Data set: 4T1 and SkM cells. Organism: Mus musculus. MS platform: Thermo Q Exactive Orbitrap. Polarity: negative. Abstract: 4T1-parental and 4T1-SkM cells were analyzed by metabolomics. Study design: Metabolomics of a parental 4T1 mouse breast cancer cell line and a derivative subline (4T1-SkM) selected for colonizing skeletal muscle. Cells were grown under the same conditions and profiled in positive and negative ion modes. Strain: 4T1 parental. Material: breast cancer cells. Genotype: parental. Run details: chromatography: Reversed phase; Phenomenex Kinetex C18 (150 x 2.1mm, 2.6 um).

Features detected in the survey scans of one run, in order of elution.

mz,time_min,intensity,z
110.991,2.73,3.3e3,-
185.118,2.73,3.3e3,-
80.915,2.73,3.2e3,-
389.519,2.73,2.7e3,-
185.154,2.73,2.6e3,-
248.080,2.74,5.1e4,2
102.955,2.74,4.4e4,-
221.800,2.74,1.9e4,-
155.873,2.74,1.4e4,-
172.957,2.74,1.3e4,-
246.122,2.74,1.0e4,-
129.975,2.74,6.2e3,-
522.392,2.74,6.0e3,-
143.070,2.74,5.7e3,-
157.991,2.74,4.7e3,-
159.102,2.74,4.2e3,-
79.956,2.74,3.8e3,-
145.086,2.74,3.8e3,-
417.304,2.74,3.5e3,-
309.175,2.74,3.4e3,-
159.868,2.74,3.3e3,-
822.578,2.74,3.2e3,-
223.020,2.74,3.0e3,-
599.369,2.74,2.9e3,-
212.005,2.74,2.9e3,-
226.801,2.74,2.8e3,-
740.523,2.74,2.7e3,-
148.906,2.74,2.7e3,-
232.925,2.74,2.5e3,-
329.271,2.74,2.4e3,-
127.039,2.74,2.3e3,-
213.149,2.74,2.2e3,-
447.334,2.74,2.2e3,-
182.029,2.74,2.0e3,-
267.233,2.75,3.6e4,1
132.056,2.75,1.9e4,-
130.040,2.75,1.6e4,-
298.943,2.75,9.6e3,-
846.622,2.75,9.2e3,-
99.924,2.75,8.5e3,-
146.965,2.75,7.3e3,-
805.580,2.75,5.4e3,-
748.529,2.75,5.0e3,-
130.991,2.75,4.5e3,-
775.549,2.75,4.3e3,-
248.960,2.75,4.3e3,-
873.706,2.75,4.1e3,-
171.011,2.75,4.0e3,-
539.327,2.75,3.9e3,-
85.028,2.75,3.9e3,-
663.487,2.75,3.9e3,-
442.265,2.75,3.9e3,-
597.529,2.75,3.8e3,-
213.186,2.75,3.5e3,-
164.034,2.75,3.5e3,-
704.569,2.75,3.4e3,-
84.989,2.75,2.9e3,-
156.066,2.75,2.4e3,-
557.498,2.75,2.1e3,-
135.894,2.76,2.6e4,-
128.003,2.76,5.3e3,-
209.004,2.76,3.9e3,-
755.527,2.76,3.0e3,-
793.580,2.76,2.9e3,-
389.096,2.76,2.9e3,-
503.210,2.76,2.8e3,-
795.551,2.76,2.8e3,-
341.196,2.76,1.8e3,-
844.607,2.77,5.5e3,-
830.592,2.77,4.4e3,-
224.803,2.77,3.8e3,-
677.448,2.77,3.7e3,-
525.310,2.77,2.8e3,-
227.793,2.77,2.2e3,-
614.359,2.77,3.5e3,-
99.007,2.77,3.3e3,-
521.258,2.77,2.8e3,-
125.899,2.78,7.6e3,-
765.556,2.78,3.9e3,-
162.019,2.78,3.2e3,-
500.279,2.79,4.3e4,1
331.265,2.79,2.8e4,1
248.582,2.79,1.4e4,-
241.072,2.79,1.2e4,-
208.934,2.79,3.2e3,-
87.044,2.79,2.4e3,-
405.287,2.79,2.1e3,-
156.004,2.80,3.7e3,-
137.966,2.80,3.1e3,-
118.931,2.81,3.0e4,-
104.952,2.81,1.5e4,-
137.891,2.81,7.4e3,-
142.019,2.81,7.3e3,-
143.990,2.81,5.2e3,-
80.024,2.81,4.7e3,-
208.105,2.81,3.3e3,-
187.072,2.81,3.0e3,-
99.924,2.82,1.0e4,-
121.943,2.82,7.5e3,-
111.007,2.82,2.6e3,-
